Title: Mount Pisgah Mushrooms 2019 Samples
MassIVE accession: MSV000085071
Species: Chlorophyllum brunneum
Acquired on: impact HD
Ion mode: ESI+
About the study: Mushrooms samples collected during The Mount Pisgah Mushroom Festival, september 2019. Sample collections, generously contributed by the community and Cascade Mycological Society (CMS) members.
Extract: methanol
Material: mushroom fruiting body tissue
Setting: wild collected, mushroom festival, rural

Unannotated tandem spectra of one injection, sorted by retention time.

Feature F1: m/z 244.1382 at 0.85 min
| Mass | Int. |
| --- | --- |
| 83.0169 | 7 |
| 84.0124 | 5 |
| 84.9967 | 100 |
| 86.0000 | 5 |
| 101.0301 | 4 |
| 130.0215 | 3 |
| 138.0280 | 3 |
| 144.0763 | 11 |
| 158.0373 | 2 |
| 185.0597 | 14 |
| 186.0605 | 2 |
| 244.1380 | 5 |

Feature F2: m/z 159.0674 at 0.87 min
| Mass | Int. |
| --- | --- |
| 83.0285 | 17 |
| 84.0127 | 7 |
| 103.0250 | 7 |
| 105.0405 | 4 |
| 113.0436 | 9 |
| 115.0264 | 79 |
| 116.0239 | 11 |
| 117.0298 | 100 |
| 118.0348 | 10 |
| 130.0389 | 98 |
| 131.0442 | 15 |
| 132.0547 | 92 |
| 133.0574 | 8 |
| 140.0243 | 14 |
| 142.0401 | 31 |
| 143.0466 | 13 |
| 157.0514 | 6 |
| 159.0665 | 22 |

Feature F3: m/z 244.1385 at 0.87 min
| Mass | Int. |
| --- | --- |
| 83.0166 | 11 |
| 84.0119 | 3 |
| 84.9966 | 100 |
| 85.9998 | 3 |
| 138.0296 | 2 |
| 144.0780 | 7 |
| 146.0334 | 2 |
| 185.0596 | 13 |
| 244.1375 | 10 |

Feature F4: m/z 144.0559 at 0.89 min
| Mass | Int. |
| --- | --- |
| 65.0046 | 3 |
| 84.0124 | 6 |
| 84.0490 | 6 |
| 89.0078 | 11 |
| 90.0149 | 9 |
| 91.0231 | 67 |
| 103.0242 | 4 |
| 115.0262 | 100 |
| 116.0297 | 17 |
| 117.0301 | 74 |
| 118.0371 | 38 |
| 127.0280 | 10 |
| 128.0239 | 10 |
| 129.0296 | 5 |
| 140.0258 | 4 |
| 141.0312 | 5 |
| 142.0399 | 29 |
| 144.0555 | 76 |

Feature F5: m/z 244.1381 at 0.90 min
| Mass | Int. |
| --- | --- |
| 83.0171 | 11 |
| 84.0147 | 3 |
| 84.9970 | 100 |
| 85.9989 | 4 |
| 101.0304 | 5 |
| 125.9978 | 2 |
| 129.0506 | 3 |
| 130.0397 | 2 |
| 138.0314 | 3 |
| 144.0764 | 8 |
| 146.0376 | 5 |
| 166.0287 | 2 |
| 185.0591 | 12 |
| 197.0508 | 2 |
| 198.0732 | 3 |
| 244.1388 | 7 |

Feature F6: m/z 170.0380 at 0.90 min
| Mass | Int. |
| --- | --- |
| 89.0081 | 2 |
| 115.0263 | 100 |
| 116.0280 | 8 |
| 140.0246 | 4 |
| 141.0320 | 5 |
| 142.0399 | 24 |
| 143.0459 | 2 |
| 170.0381 | 39 |

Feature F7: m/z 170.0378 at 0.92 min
| Mass | Int. |
| --- | --- |
| 84.9287 | 2 |
| 115.0263 | 100 |
| 116.0275 | 7 |
| 140.0238 | 3 |
| 141.0321 | 6 |
| 142.0401 | 20 |
| 170.0376 | 37 |

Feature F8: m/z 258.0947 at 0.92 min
| Mass | Int. |
| --- | --- |
| 84.0116 | 8 |
| 86.0284 | 3 |
| 86.0647 | 27 |
| 98.9537 | 11 |
| 104.0776 | 75 |
| 105.0813 | 4 |
| 124.0115 | 17 |
| 124.9732 | 100 |
| 125.0696 | 3 |
| 154.0991 | 10 |
| 164.0496 | 3 |
| 166.0413 | 15 |
| 171.0377 | 3 |
| 178.0623 | 5 |
| 184.0527 | 53 |
| 200.1047 | 5 |
| 201.1147 | 3 |
| 258.0941 | 8 |

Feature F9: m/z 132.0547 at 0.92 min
| Mass | Int. |
| --- | --- |
| 70.0306 | 2 |
| 77.0057 | 8 |
| 79.0216 | 4 |
| 89.0086 | 4 |
| 90.0151 | 10 |
| 91.0234 | 4 |
| 93.0285 | 4 |
| 95.0169 | 2 |
| 103.0247 | 12 |
| 105.0172 | 4 |
| 105.0401 | 8 |
| 106.0371 | 4 |
| 115.0265 | 36 |
| 116.0285 | 3 |
| 117.0295 | 100 |
| 118.0320 | 10 |
| 130.0388 | 44 |
| 132.0542 | 27 |

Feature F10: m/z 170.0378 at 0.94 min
| Mass | Int. |
| --- | --- |
| 115.0261 | 100 |
| 116.0271 | 6 |
| 140.0231 | 3 |
| 141.0322 | 6 |
| 142.0399 | 21 |
| 143.0439 | 2 |
| 170.0378 | 39 |

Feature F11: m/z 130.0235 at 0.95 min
| Mass | Int. |
| --- | --- |
| 77.0055 | 16 |
| 79.0218 | 8 |
| 84.0143 | 18 |
| 89.0093 | 13 |
| 90.0146 | 25 |
| 93.0284 | 9 |
| 95.0193 | 11 |
| 102.0167 | 8 |
| 103.0252 | 32 |
| 105.0161 | 22 |
| 105.0417 | 14 |
| 106.0365 | 8 |
| 115.0263 | 76 |
| 117.0301 | 100 |
| 128.0397 | 6 |

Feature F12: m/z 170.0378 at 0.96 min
| Mass | Int. |
| --- | --- |
| 115.0263 | 100 |
| 116.0249 | 10 |
| 140.0246 | 3 |
| 141.0317 | 6 |
| 142.0404 | 26 |
| 143.0437 | 2 |
| 170.0379 | 36 |

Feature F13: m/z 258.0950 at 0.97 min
| Mass | Int. |
| --- | --- |
| 84.0113 | 4 |
| 86.0649 | 24 |
| 98.0300 | 6 |
| 98.9545 | 12 |
| 104.0775 | 61 |
| 105.0814 | 4 |
| 124.0121 | 22 |
| 124.9728 | 100 |
| 130.0252 | 5 |
| 154.1001 | 5 |
| 166.0408 | 12 |
| 170.0378 | 3 |
| 184.0520 | 56 |
| 193.1148 | 3 |
| 200.1103 | 5 |
| 201.1135 | 4 |
| 256.0930 | 7 |
| 258.0979 | 7 |

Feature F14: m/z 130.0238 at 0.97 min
| Mass | Int. |
| --- | --- |
| 77.0067 | 14 |
| 83.0273 | 8 |
| 84.0124 | 37 |
| 89.0062 | 14 |
| 90.0151 | 22 |
| 93.0250 | 10 |
| 95.0180 | 7 |
| 102.0162 | 14 |
| 103.0253 | 43 |
| 115.0253 | 41 |
| 116.0212 | 7 |
| 117.0297 | 100 |

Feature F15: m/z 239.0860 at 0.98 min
| Mass | Int. |
| --- | --- |
| 84.0127 | 92 |
| 86.0292 | 9 |
| 91.0234 | 46 |
| 93.0029 | 7 |
| 103.0254 | 10 |
| 105.0412 | 25 |
| 108.0158 | 23 |
| 110.0319 | 100 |
| 120.0537 | 49 |
| 130.0234 | 10 |
| 130.0353 | 10 |
| 132.0547 | 62 |
| 175.0645 | 14 |
| 176.0540 | 7 |
| 177.0816 | 7 |
| 192.0826 | 15 |
| 220.0765 | 10 |
| 222.0561 | 19 |

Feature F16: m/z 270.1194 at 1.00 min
| Mass | Int. |
| --- | --- |
| 84.9967 | 100 |
| 86.0015 | 4 |
| 97.0332 | 3 |
| 108.9993 | 42 |
| 110.0057 | 5 |
| 127.0119 | 12 |
| 135.0310 | 5 |
| 136.0368 | 19 |
| 140.0446 | 3 |
| 144.0747 | 3 |
| 145.0800 | 4 |
| 152.0093 | 3 |
| 162.0710 | 4 |
| 178.0632 | 3 |
| 209.0997 | 3 |
| 211.0419 | 17 |
| 226.0775 | 3 |
| 270.1187 | 7 |

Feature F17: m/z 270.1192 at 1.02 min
| Mass | Int. |
| --- | --- |
| 70.0297 | 4 |
| 84.0491 | 3 |
| 84.9965 | 100 |
| 108.9996 | 43 |
| 110.0044 | 5 |
| 127.0132 | 26 |
| 136.0365 | 27 |
| 137.0347 | 4 |
| 138.0294 | 3 |
| 144.0758 | 8 |
| 151.0604 | 3 |
| 178.0471 | 4 |
| 185.0744 | 4 |
| 196.0420 | 3 |
| 200.0407 | 3 |
| 211.0408 | 23 |
| 212.0470 | 4 |
| 220.0407 | 3 |

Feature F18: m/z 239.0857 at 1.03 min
| Mass | Int. |
| --- | --- |
| 84.0125 | 78 |
| 86.0284 | 26 |
| 91.0230 | 62 |
| 93.0027 | 8 |
| 102.0251 | 7 |
| 105.0414 | 24 |
| 108.0152 | 19 |
| 110.0314 | 100 |
| 111.0348 | 9 |
| 120.0529 | 25 |
| 130.0241 | 16 |
| 132.0550 | 37 |
| 175.0664 | 13 |
| 176.0487 | 6 |
| 177.0800 | 6 |
| 178.0631 | 8 |
| 192.0771 | 6 |
| 222.0572 | 22 |

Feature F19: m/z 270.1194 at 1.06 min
| Mass | Int. |
| --- | --- |
| 83.0193 | 4 |
| 84.0498 | 3 |
| 84.9964 | 100 |
| 86.0005 | 4 |
| 95.0296 | 3 |
| 108.9991 | 45 |
| 110.0416 | 4 |
| 124.0128 | 4 |
| 127.0132 | 13 |
| 136.0363 | 18 |
| 143.0515 | 4 |
| 144.0767 | 6 |
| 178.0648 | 4 |
| 190.0431 | 4 |
| 211.0410 | 20 |
| 211.0790 | 5 |
| 220.0402 | 4 |
| 270.1189 | 4 |

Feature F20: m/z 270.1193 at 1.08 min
| Mass | Int. |
| --- | --- |
| 70.0316 | 4 |
| 83.0169 | 4 |
| 84.0159 | 4 |
| 84.9972 | 100 |
| 86.0010 | 3 |
| 91.0235 | 5 |
| 108.9996 | 41 |
| 121.0718 | 4 |
| 122.0368 | 5 |
| 124.0473 | 4 |
| 127.0113 | 14 |
| 131.0596 | 5 |
| 136.0365 | 18 |
| 144.0764 | 11 |
| 149.0744 | 4 |
| 151.0623 | 3 |
| 177.0420 | 5 |
| 211.0402 | 18 |

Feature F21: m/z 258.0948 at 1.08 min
| Mass | Int. |
| --- | --- |
| 84.0130 | 13 |
| 86.0294 | 8 |
| 86.0648 | 32 |
| 93.0426 | 6 |
| 98.9529 | 14 |
| 104.0779 | 69 |
| 124.0124 | 29 |
| 124.9729 | 100 |
| 130.0220 | 11 |
| 140.0430 | 12 |
| 154.1004 | 15 |
| 166.0414 | 20 |
| 171.0416 | 6 |
| 184.0525 | 69 |
| 200.1095 | 12 |
| 239.0652 | 7 |
| 256.0912 | 8 |
| 258.0962 | 8 |

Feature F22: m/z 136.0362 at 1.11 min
| Mass | Int. |
| --- | --- |
| 91.0220 | 11 |
| 91.9934 | 27 |
| 92.0282 | 5 |
| 94.0083 | 16 |
| 98.9433 | 5 |
| 107.0206 | 5 |
| 109.0248 | 8 |
| 119.0082 | 100 |
| 120.0105 | 11 |
| 136.0359 | 62 |

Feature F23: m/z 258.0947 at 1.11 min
| Mass | Int. |
| --- | --- |
| 84.0124 | 13 |
| 86.0652 | 22 |
| 98.9530 | 14 |
| 104.0781 | 72 |
| 117.0425 | 4 |
| 124.0134 | 14 |
| 124.9733 | 100 |
| 130.0239 | 5 |
| 137.0714 | 5 |
| 140.0426 | 12 |
| 153.0690 | 5 |
| 154.0978 | 11 |
| 166.0405 | 7 |
| 178.0637 | 6 |
| 184.0532 | 51 |
| 200.1081 | 8 |
| 256.0960 | 5 |
| 258.0938 | 10 |

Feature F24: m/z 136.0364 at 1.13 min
| Mass | Int. |
| --- | --- |
| 79.0226 | 4 |
| 91.0231 | 11 |
| 91.9936 | 21 |
| 94.0076 | 12 |
| 105.0158 | 8 |
| 119.0072 | 100 |
| 136.0361 | 47 |

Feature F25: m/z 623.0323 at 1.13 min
| Mass | Int. |
| --- | --- |
| 289.9303 | 5 |
| 331.9443 | 8 |
| 351.9504 | 6 |
| 393.9617 | 19 |
| 413.9702 | 10 |
| 415.9688 | 10 |
| 455.9830 | 15 |
| 457.9787 | 5 |
| 475.9902 | 16 |
| 477.9850 | 27 |
| 540.0029 | 91 |
| 541.0049 | 9 |
| 558.0148 | 28 |
| 623.0330 | 100 |

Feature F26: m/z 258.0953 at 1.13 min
| Mass | Int. |
| --- | --- |
| 84.0124 | 20 |
| 86.0284 | 8 |
| 86.0645 | 30 |
| 98.0303 | 8 |
| 98.9533 | 13 |
| 99.0145 | 8 |
| 104.0779 | 92 |
| 124.0116 | 34 |
| 124.9734 | 100 |
| 125.9789 | 8 |
| 135.0549 | 8 |
| 140.0450 | 8 |
| 147.0557 | 7 |
| 154.1013 | 16 |
| 166.0397 | 12 |
| 184.0526 | 54 |
| 200.1099 | 10 |
| 256.0942 | 9 |

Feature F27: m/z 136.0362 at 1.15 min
| Mass | Int. |
| --- | --- |
| 64.9774 | 6 |
| 78.0039 | 7 |
| 91.0244 | 13 |
| 91.9922 | 13 |
| 94.0109 | 15 |
| 109.0234 | 8 |
| 119.0074 | 100 |
| 120.0101 | 13 |
| 136.0358 | 56 |

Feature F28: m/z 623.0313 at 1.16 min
| Mass | Int. |
| --- | --- |
| 289.9300 | 6 |
| 329.9459 | 4 |
| 331.9425 | 9 |
| 351.9500 | 6 |
| 393.9646 | 17 |
| 413.9706 | 10 |
| 415.9658 | 9 |
| 455.9838 | 12 |
| 475.9893 | 13 |
| 477.9835 | 31 |
| 540.0032 | 86 |
| 541.0069 | 8 |
| 558.0134 | 27 |
| 623.0309 | 100 |

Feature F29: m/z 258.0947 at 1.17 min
| Mass | Int. |
| --- | --- |
| 71.0383 | 6 |
| 84.0129 | 16 |
| 86.0650 | 36 |
| 98.9534 | 9 |
| 104.0771 | 65 |
| 124.0124 | 35 |
| 124.9729 | 100 |
| 130.0223 | 5 |
| 133.0748 | 7 |
| 140.0443 | 9 |
| 142.0271 | 9 |
| 154.0982 | 6 |
| 166.0381 | 13 |
| 184.0519 | 48 |
| 187.0656 | 5 |
| 200.1060 | 6 |
| 256.0952 | 11 |
| 258.0941 | 10 |

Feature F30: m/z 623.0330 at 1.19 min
| Mass | Int. |
| --- | --- |
| 289.9276 | 5 |
| 290.9164 | 4 |
| 331.9432 | 8 |
| 351.9506 | 6 |
| 353.9465 | 5 |
| 393.9626 | 17 |
| 413.9695 | 9 |
| 415.9653 | 10 |
| 455.9811 | 14 |
| 457.9822 | 5 |
| 475.9889 | 17 |
| 477.9854 | 32 |
| 478.9855 | 4 |
| 540.0036 | 82 |
| 541.0048 | 9 |
| 558.0143 | 19 |
| 623.0317 | 100 |

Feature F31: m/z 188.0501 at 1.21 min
| Mass | Int. |
| --- | --- |
| 84.0497 | 10 |
| 91.0231 | 25 |
| 115.0266 | 46 |
| 117.0310 | 22 |
| 118.0372 | 100 |
| 119.0420 | 10 |
| 120.0538 | 16 |
| 133.0260 | 8 |
| 142.0394 | 24 |
| 143.0480 | 74 |
| 144.0508 | 40 |
| 145.0478 | 30 |
| 146.0356 | 35 |
| 162.0305 | 8 |
| 170.0378 | 18 |
| 170.0720 | 25 |
| 171.0757 | 9 |
| 172.0782 | 12 |

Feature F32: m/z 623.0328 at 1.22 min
| Mass | Int. |
| --- | --- |
| 289.9286 | 4 |
| 331.9431 | 9 |
| 333.9373 | 4 |
| 351.9527 | 7 |
| 373.9574 | 4 |
| 393.9627 | 15 |
| 413.9721 | 9 |
| 415.9668 | 13 |
| 455.9813 | 17 |
| 457.9768 | 5 |
| 475.9890 | 19 |
| 477.9828 | 29 |
| 540.0039 | 83 |
| 541.0033 | 9 |
| 558.0146 | 27 |
| 623.0313 | 100 |

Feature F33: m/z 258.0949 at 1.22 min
| Mass | Int. |
| --- | --- |
| 84.0131 | 19 |
| 86.0279 | 8 |
| 86.0641 | 31 |
| 98.0305 | 9 |
| 98.9538 | 31 |
| 104.0779 | 68 |
| 124.0121 | 29 |
| 124.9734 | 100 |
| 129.0458 | 7 |
| 130.0266 | 7 |
| 140.0418 | 18 |
| 149.0690 | 7 |
| 154.0990 | 26 |
| 166.0403 | 13 |
| 170.0363 | 7 |
| 184.0517 | 73 |
| 200.1085 | 12 |
| 256.0913 | 19 |

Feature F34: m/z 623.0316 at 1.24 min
| Mass | Int. |
| --- | --- |
| 289.9311 | 4 |
| 331.9431 | 8 |
| 351.9517 | 6 |
| 353.9474 | 4 |
| 393.9622 | 17 |
| 413.9672 | 8 |
| 415.9659 | 12 |
| 455.9848 | 15 |
| 457.9792 | 4 |
| 475.9885 | 19 |
| 477.9861 | 31 |
| 540.0037 | 79 |
| 541.0059 | 7 |
| 558.0145 | 27 |
| 623.0311 | 100 |

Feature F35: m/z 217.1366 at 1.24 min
| Mass | Int. |
| --- | --- |
| 72.0477 | 5 |
| 84.0124 | 100 |
| 84.9983 | 6 |
| 88.0809 | 18 |
| 91.0236 | 9 |
| 98.9466 | 7 |
| 102.0257 | 12 |
| 107.0562 | 5 |
| 130.0231 | 71 |
| 135.0546 | 8 |
| 137.0688 | 7 |
| 144.0557 | 23 |
| 146.0448 | 10 |
| 171.1266 | 8 |
| 176.0483 | 6 |
| 178.0305 | 6 |
| 200.1079 | 53 |
| 201.0469 | 6 |

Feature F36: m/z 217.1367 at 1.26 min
| Mass | Int. |
| --- | --- |
| 71.0520 | 4 |
| 83.0295 | 3 |
| 84.0124 | 100 |
| 84.9970 | 7 |
| 85.0161 | 3 |
| 88.0805 | 10 |
| 95.0543 | 3 |
| 102.0256 | 9 |
| 107.0570 | 3 |
| 130.0236 | 80 |
| 131.0273 | 3 |
| 144.0553 | 11 |
| 145.0521 | 3 |
| 146.0446 | 3 |
| 171.1267 | 7 |
| 173.0510 | 3 |
| 200.1083 | 51 |
| 201.0474 | 3 |

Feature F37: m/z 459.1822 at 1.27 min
| Mass | Int. |
| --- | --- |
| 84.0129 | 56 |
| 95.0294 | 31 |
| 110.0321 | 55 |
| 130.0242 | 59 |
| 175.0651 | 70 |
| 176.0491 | 100 |
| 184.1130 | 25 |
| 193.0774 | 24 |
| 221.0739 | 35 |
| 223.0537 | 27 |
| 241.0658 | 43 |
| 278.1729 | 28 |
| 321.1820 | 27 |
| 332.1133 | 31 |
| 337.2500 | 52 |
| 380.2554 | 43 |
| 441.1687 | 94 |
| 442.1713 | 32 |

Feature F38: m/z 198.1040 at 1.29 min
| Mass | Int. |
| --- | --- |
| 68.0152 | 6 |
| 84.0123 | 9 |
| 84.9963 | 6 |
| 94.9814 | 3 |
| 95.0299 | 100 |
| 96.0334 | 5 |
| 102.0256 | 3 |
| 108.0165 | 2 |
| 109.0374 | 3 |
| 111.0260 | 4 |
| 112.0108 | 2 |
| 118.0376 | 9 |
| 119.0464 | 17 |
| 121.0113 | 2 |
| 130.0243 | 22 |
| 137.0681 | 2 |
| 154.0181 | 7 |
| 154.1114 | 7 |

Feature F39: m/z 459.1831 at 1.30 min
| Mass | Int. |
| --- | --- |
| 84.0124 | 56 |
| 110.0307 | 84 |
| 130.0240 | 91 |
| 175.0647 | 78 |
| 176.0497 | 100 |
| 184.1123 | 28 |
| 193.0761 | 29 |
| 195.0564 | 28 |
| 220.0868 | 29 |
| 221.0743 | 38 |
| 241.0648 | 46 |
| 259.0904 | 26 |
| 321.1817 | 26 |
| 332.1125 | 36 |
| 337.2473 | 48 |
| 380.2564 | 36 |
| 441.1696 | 88 |
| 442.1707 | 26 |

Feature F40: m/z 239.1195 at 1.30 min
| Mass | Int. |
| --- | --- |
| 84.0123 | 64 |
| 86.0285 | 100 |
| 105.0396 | 13 |
| 108.0153 | 56 |
| 110.0325 | 78 |
| 111.0313 | 9 |
| 136.0119 | 15 |
| 149.0022 | 9 |
| 151.1004 | 10 |
| 175.0619 | 13 |
| 176.0465 | 20 |
| 177.0785 | 20 |
| 178.0646 | 36 |
| 194.0942 | 15 |
| 221.1082 | 25 |
| 222.0564 | 24 |
| 237.1432 | 23 |
| 239.1215 | 10 |

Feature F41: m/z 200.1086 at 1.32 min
| Mass | Int. |
| --- | --- |
| 68.0137 | 3 |
| 84.0125 | 15 |
| 84.9964 | 26 |
| 91.0235 | 3 |
| 94.9825 | 3 |
| 95.0302 | 81 |
| 96.0329 | 4 |
| 102.0244 | 11 |
| 111.0256 | 6 |
| 118.0374 | 11 |
| 119.0464 | 16 |
| 130.0239 | 100 |
| 131.0264 | 4 |
| 154.0176 | 16 |
| 154.1126 | 3 |
| 156.0144 | 4 |
| 172.1105 | 3 |
| 200.1090 | 30 |

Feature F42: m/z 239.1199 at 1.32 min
| Mass | Int. |
| --- | --- |
| 84.0127 | 36 |
| 86.0285 | 93 |
| 98.9452 | 8 |
| 108.0160 | 58 |
| 110.0317 | 100 |
| 130.0252 | 17 |
| 137.0823 | 16 |
| 151.0980 | 10 |
| 175.0636 | 11 |
| 176.0538 | 13 |
| 177.0824 | 16 |
| 178.0648 | 36 |
| 194.0722 | 8 |
| 194.0938 | 30 |
| 221.1090 | 27 |
| 222.0576 | 22 |
| 237.1400 | 19 |
| 239.1177 | 13 |

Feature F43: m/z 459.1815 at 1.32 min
| Mass | Int. |
| --- | --- |
| 84.0124 | 67 |
| 110.0319 | 82 |
| 130.0233 | 98 |
| 175.0648 | 89 |
| 176.0490 | 100 |
| 193.0773 | 37 |
| 195.0549 | 32 |
| 217.1366 | 36 |
| 221.0748 | 48 |
| 223.0552 | 37 |
| 239.1204 | 35 |
| 240.1244 | 46 |
| 241.0647 | 55 |
| 332.1115 | 42 |
| 337.2480 | 45 |
| 380.2565 | 40 |
| 441.1698 | 98 |
| 442.1686 | 32 |

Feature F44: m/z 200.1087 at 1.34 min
| Mass | Int. |
| --- | --- |
| 68.0170 | 2 |
| 84.0125 | 22 |
| 84.9963 | 25 |
| 94.9819 | 3 |
| 95.0299 | 71 |
| 96.0338 | 7 |
| 102.0250 | 9 |
| 111.0263 | 5 |
| 118.0377 | 10 |
| 119.0461 | 22 |
| 130.0237 | 100 |
| 131.0273 | 4 |
| 139.0248 | 3 |
| 153.1167 | 3 |
| 154.0175 | 10 |
| 154.1115 | 4 |
| 156.0150 | 3 |
| 200.1083 | 21 |

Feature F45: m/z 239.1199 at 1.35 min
| Mass | Int. |
| --- | --- |
| 84.0125 | 75 |
| 86.0283 | 100 |
| 93.0022 | 16 |
| 95.0295 | 11 |
| 108.0147 | 56 |
| 109.0221 | 11 |
| 110.0314 | 90 |
| 130.0249 | 11 |
| 135.0535 | 11 |
| 151.1000 | 11 |
| 162.0321 | 11 |
| 177.0775 | 29 |
| 178.0640 | 58 |
| 194.0966 | 33 |
| 221.1096 | 22 |
| 222.0565 | 32 |
| 237.1425 | 38 |
| 239.1194 | 20 |

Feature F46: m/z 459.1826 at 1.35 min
| Mass | Int. |
| --- | --- |
| 84.0125 | 64 |
| 110.0318 | 88 |
| 130.0233 | 96 |
| 175.0650 | 85 |
| 176.0498 | 87 |
| 195.0561 | 23 |
| 217.1364 | 32 |
| 221.0739 | 41 |
| 223.0534 | 32 |
| 239.1201 | 33 |
| 240.1242 | 28 |
| 241.0655 | 56 |
| 278.1722 | 29 |
| 332.1131 | 32 |
| 337.2485 | 36 |
| 380.2581 | 29 |
| 441.1701 | 100 |
| 442.1685 | 27 |

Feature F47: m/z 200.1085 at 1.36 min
| Mass | Int. |
| --- | --- |
| 68.0140 | 5 |
| 84.0121 | 24 |
| 84.9964 | 37 |
| 87.0118 | 3 |
| 94.9817 | 7 |
| 95.0303 | 84 |
| 96.0318 | 9 |
| 102.0256 | 14 |
| 111.0264 | 5 |
| 112.0104 | 3 |
| 118.0386 | 11 |
| 119.0449 | 25 |
| 130.0236 | 100 |
| 131.0266 | 6 |
| 136.9894 | 4 |
| 154.0170 | 11 |
| 154.1099 | 5 |
| 200.1077 | 32 |

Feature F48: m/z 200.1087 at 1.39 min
| Mass | Int. |
| --- | --- |
| 68.0152 | 5 |
| 84.0122 | 22 |
| 84.9968 | 36 |
| 91.0230 | 4 |
| 94.9822 | 3 |
| 95.0300 | 58 |
| 96.0326 | 5 |
| 102.0249 | 11 |
| 111.0268 | 3 |
| 118.0382 | 12 |
| 119.0453 | 26 |
| 121.0119 | 4 |
| 130.0238 | 100 |
| 131.0281 | 5 |
| 136.9905 | 3 |
| 154.0178 | 17 |
| 156.0134 | 3 |
| 200.1086 | 29 |

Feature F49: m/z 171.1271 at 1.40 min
| Mass | Int. |
| --- | --- |
| 68.9969 | 4 |
| 69.9965 | 4 |
| 81.0042 | 4 |
| 82.0322 | 4 |
| 84.0123 | 33 |
| 86.0285 | 75 |
| 88.0816 | 7 |
| 91.0220 | 4 |
| 95.0174 | 6 |
| 95.0322 | 7 |
| 105.0401 | 12 |
| 109.0383 | 4 |
| 115.0277 | 4 |
| 123.0536 | 4 |
| 127.0083 | 6 |
| 129.0310 | 4 |
| 156.1147 | 100 |
| 157.1188 | 10 |

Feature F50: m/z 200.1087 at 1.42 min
| Mass | Int. |
| --- | --- |
| 68.0155 | 5 |
| 84.0125 | 14 |
| 84.9965 | 35 |
| 93.0377 | 3 |
| 94.9827 | 6 |
| 95.0302 | 53 |
| 97.0085 | 4 |
| 102.0261 | 13 |
| 111.0276 | 3 |
| 112.0097 | 4 |
| 118.0377 | 8 |
| 119.0451 | 26 |
| 130.0235 | 100 |
| 131.0285 | 5 |
| 154.0196 | 11 |
| 156.0138 | 3 |
| 172.1127 | 3 |
| 200.1082 | 32 |

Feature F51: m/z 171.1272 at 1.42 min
| Mass | Int. |
| --- | --- |
| 67.0193 | 4 |
| 72.0475 | 4 |
| 84.0124 | 33 |
| 86.0280 | 53 |
| 87.0297 | 4 |
| 88.0799 | 5 |
| 91.0226 | 10 |
| 95.0194 | 4 |
| 95.0546 | 3 |
| 109.0361 | 5 |
| 110.9821 | 4 |
| 123.0544 | 5 |
| 126.0653 | 4 |
| 129.0431 | 4 |
| 156.1152 | 100 |
| 157.1166 | 6 |

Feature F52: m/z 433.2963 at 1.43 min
| Mass | Int. |
| --- | --- |
| 84.0124 | 4 |
| 88.0808 | 13 |
| 130.0236 | 10 |
| 171.1273 | 19 |
| 200.1086 | 67 |
| 201.1120 | 8 |
| 217.1367 | 100 |
| 218.1402 | 13 |

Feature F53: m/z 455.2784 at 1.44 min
| Mass | Int. |
| --- | --- |
| 84.0128 | 9 |
| 110.0314 | 11 |
| 130.0241 | 10 |
| 152.0075 | 18 |
| 175.0645 | 9 |
| 176.0489 | 13 |
| 194.0949 | 10 |
| 200.1086 | 8 |
| 217.1372 | 7 |
| 221.0736 | 6 |
| 221.1087 | 30 |
| 222.0948 | 6 |
| 239.0899 | 5 |
| 239.1200 | 100 |
| 240.1230 | 13 |
| 241.0663 | 5 |
| 332.1129 | 5 |
| 441.1711 | 9 |

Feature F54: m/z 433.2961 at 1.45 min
| Mass | Int. |
| --- | --- |
| 84.0127 | 5 |
| 88.0807 | 17 |
| 130.0239 | 10 |
| 171.1273 | 20 |
| 172.1308 | 2 |
| 200.1086 | 66 |
| 201.1119 | 8 |
| 217.1367 | 100 |
| 218.1396 | 12 |

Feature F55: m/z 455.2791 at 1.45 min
| Mass | Int. |
| --- | --- |
| 84.0129 | 4 |
| 110.0322 | 5 |
| 130.0235 | 6 |
| 152.0079 | 17 |
| 175.0639 | 3 |
| 176.0491 | 6 |
| 194.0950 | 9 |
| 200.1080 | 6 |
| 217.1370 | 8 |
| 221.0751 | 4 |
| 221.1080 | 25 |
| 222.0958 | 5 |
| 223.0558 | 2 |
| 239.1198 | 100 |
| 240.1229 | 14 |
| 241.0647 | 4 |
| 291.1084 | 2 |
| 441.1730 | 6 |

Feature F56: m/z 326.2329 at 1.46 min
| Mass | Int. |
| --- | --- |
| 95.0300 | 54 |
| 96.0342 | 3 |
| 110.0422 | 2 |
| 111.0258 | 3 |
| 178.0646 | 2 |
| 179.1323 | 5 |
| 221.1461 | 4 |
| 223.1625 | 100 |
| 224.1656 | 12 |
| 239.1590 | 3 |
| 282.2407 | 19 |

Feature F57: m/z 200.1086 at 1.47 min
| Mass | Int. |
| --- | --- |
| 84.0129 | 16 |
| 84.9961 | 30 |
| 88.0814 | 2 |
| 94.9819 | 7 |
| 95.0303 | 23 |
| 96.0330 | 3 |
| 102.0253 | 10 |
| 111.0264 | 2 |
| 112.0107 | 3 |
| 118.0383 | 4 |
| 119.0459 | 6 |
| 130.0237 | 100 |
| 131.0272 | 5 |
| 154.0176 | 3 |
| 154.1099 | 2 |
| 172.1109 | 5 |
| 200.1081 | 52 |

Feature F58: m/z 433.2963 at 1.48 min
| Mass | Int. |
| --- | --- |
| 84.0124 | 4 |
| 88.0807 | 16 |
| 130.0235 | 9 |
| 171.1271 | 20 |
| 172.1305 | 2 |
| 200.1088 | 67 |
| 201.1119 | 8 |
| 217.1366 | 100 |
| 218.1398 | 13 |

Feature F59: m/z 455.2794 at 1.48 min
| Mass | Int. |
| --- | --- |
| 110.0314 | 3 |
| 130.0231 | 3 |
| 152.0078 | 16 |
| 175.0648 | 2 |
| 176.0493 | 3 |
| 194.0949 | 11 |
| 200.1092 | 5 |
| 217.1369 | 5 |
| 221.1080 | 28 |
| 222.0935 | 6 |
| 239.1203 | 100 |
| 240.1230 | 12 |
| 441.1730 | 2 |

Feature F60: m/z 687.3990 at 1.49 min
| Mass | Int. |
| --- | --- |
| 200.1077 | 6 |
| 217.1364 | 9 |
| 239.1192 | 5 |
| 255.0875 | 4 |
| 273.0963 | 4 |
| 291.1091 | 11 |
| 384.1349 | 3 |
| 402.1472 | 3 |
| 426.2234 | 3 |
| 453.2340 | 6 |
| 454.2250 | 3 |
| 471.2445 | 100 |
| 472.2474 | 27 |
| 473.2463 | 4 |
| 493.2239 | 3 |
